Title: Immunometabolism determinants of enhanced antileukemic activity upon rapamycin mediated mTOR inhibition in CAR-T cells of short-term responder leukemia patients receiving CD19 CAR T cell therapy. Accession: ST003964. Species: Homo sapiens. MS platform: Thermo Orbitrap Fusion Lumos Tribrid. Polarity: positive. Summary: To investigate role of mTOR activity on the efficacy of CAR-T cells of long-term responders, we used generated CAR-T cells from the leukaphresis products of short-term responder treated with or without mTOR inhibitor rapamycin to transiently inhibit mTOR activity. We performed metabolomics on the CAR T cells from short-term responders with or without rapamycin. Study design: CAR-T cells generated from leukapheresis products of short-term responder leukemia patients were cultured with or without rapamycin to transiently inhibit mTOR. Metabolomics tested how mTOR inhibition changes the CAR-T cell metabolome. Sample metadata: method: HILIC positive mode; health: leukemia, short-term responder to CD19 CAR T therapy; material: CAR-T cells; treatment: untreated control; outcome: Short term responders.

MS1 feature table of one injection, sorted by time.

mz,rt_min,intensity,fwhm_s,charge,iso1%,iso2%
323.9390,12.36,1.6e5,3,-,-,-
373.0148,12.36,1.5e5,2,-,-,-
290.1349,12.36,1.3e5,4,-,-,-
381.9611,12.37,6.0e5,4,1,7,-
324.9282,12.37,4.8e5,2,-,-,-
290.0015,12.37,4.4e5,2,1,10,-
351.0333,12.37,3.1e5,3,-,-,-
301.9573,12.37,2.1e5,4,-,-,-
403.9431,12.37,2.0e5,2,-,-,-
353.0288,12.37,1.6e5,2,-,-,-
472.0958,12.37,1.5e5,2,-,-,-
431.0374,12.37,1.3e5,2,-,-,-
264.0014,12.37,1.1e5,4,-,-,-
349.0543,12.38,5.5e5,6,1,11,-
479.9378,12.38,4.0e5,4,-,-,-
137.0458,12.38,2.8e5,6,-,-,-
79.0416,12.38,1.3e5,6,-,-,-
428.0174,12.39,6.6e5,5,1,14,-
330.0406,12.39,4.5e5,4,-,-,-
80.0495,12.39,3.5e5,5,-,-,-
152.0318,12.39,2.8e5,4,-,-,-
85.0284,12.39,2.4e5,4,-,-,-
131.0338,12.39,1.9e5,4,-,-,-
399.9339,12.39,1.6e5,4,-,-,-
120.9659,12.39,1.6e5,2,-,-,-
74.0964,12.40,9.9e5,6,-,-,-
330.0732,12.40,7.7e5,5,-,-,-
106.0863,12.40,6.6e5,7,-,-,-
268.0195,12.40,1.3e5,4,-,-,-
179.0485,12.40,1.1e5,5,-,-,-
563.9134,12.41,7.6e5,4,1,11,8
465.9365,12.41,5.6e5,5,1,10,-
585.8955,12.41,1.5e5,5,-,-,-
120.9661,12.42,7.3e5,2,-,-,-
116.0107,12.42,4.1e5,2,-,-,-
124.0869,12.42,3.2e5,4,-,-,-
129.1023,12.43,1.8e5,15,-,-,-
311.9647,12.44,1.8e5,6,-,-,-
256.9279,12.44,1.3e5,17,-,-,-
213.9876,12.44,1.2e5,7,-,-,-
490.8917,12.44,1.2e5,7,-,-,-
647.4585,12.45,1.6e5,15,-,-,-
146.9805,12.46,1.4e6,13,-,-,-
392.9150,12.46,2.8e5,6,-,-,-
120.9661,12.47,1.0e6,9,-,-,-
116.0107,12.47,4.4e5,5,-,-,-
294.9382,12.47,3.2e5,6,-,-,-
400.9006,12.47,1.9e5,7,-,-,-
243.0266,12.47,1.4e5,4,-,-,-
278.8759,12.47,1.1e5,11,-,-,-
433.8869,12.48,4.2e5,10,-,-,-
448.8345,12.48,3.9e5,21,-,-,-
218.9431,12.48,3.5e5,11,-,-,-
514.8370,12.48,2.8e5,10,-,-,-
140.0108,12.48,2.5e5,8,-,-,-
409.9415,12.48,1.5e5,6,-,-,-
507.9178,12.48,1.3e5,6,-,-,-
336.8942,12.49,9.7e5,16,-,-,-
420.8975,12.49,2.6e5,15,1,14,-
414.8974,12.49,1.9e5,10,-,-,-
450.8299,12.49,1.5e5,16,-,-,-
350.8576,12.50,2.9e5,23,-,-,-
391.8843,12.50,2.3e5,22,-,-,-
378.9410,12.50,1.6e5,14,-,-,-
598.8403,12.50,1.3e5,12,-,-,-
353.9207,12.51,1.4e5,15,-,-,-
188.1758,12.53,1.8e5,10,-,-,-
518.8739,12.53,1.5e5,15,-,-,-
295.9030,12.53,1.4e5,29,-,-,-
460.8242,12.54,4.3e5,18,-,-,-
414.8843,12.54,4.1e5,21,-,-,-
528.8384,12.54,3.1e5,20,-,-,-
102.1277,12.55,6.2e5,12,-,-,-
293.0982,12.55,5.7e5,5,1,12,-
81.0447,12.55,4.2e5,6,-,-,-
364.9672,12.55,2.3e5,18,1,12,-
219.0977,12.55,1.6e5,4,-,-,-
355.0114,12.55,1.3e5,4,-,-,-
124.0869,12.56,3.5e5,9,-,-,-
414.0018,12.56,1.6e5,8,-,-,-
549.8976,12.56,1.4e5,7,-,-,-
156.0268,12.57,2.4e5,8,-,-,-
306.0756,12.58,2.6e5,5,1,10,-
116.0342,12.58,1.2e5,8,-,-,-
240.9251,12.59,3.6e5,20,-,-,-
88.0393,12.59,2.2e5,9,-,-,-
86.0964,12.59,1.8e5,79,-,-,-
142.9481,12.60,1.0e6,24,-,-,-
332.8850,12.60,7.2e5,27,-,-,-
522.8452,12.60,2.6e5,15,1,15,-
120.9661,12.61,5.6e5,4,-,-,-
338.9016,12.61,1.8e5,19,-,-,-
324.0592,12.62,8.1e5,6,1,10,-
346.0411,12.62,2.3e5,7,-,-,-
462.9442,12.62,1.1e5,13,-,-,-
386.9492,12.63,2.0e5,15,-,-,-
436.8658,12.63,1.3e5,12,-,-,-
227.1141,12.64,2.5e5,6,-,-,-
112.0505,12.64,1.9e5,8,-,-,-
236.9571,12.65,3.4e5,76,-,-,-
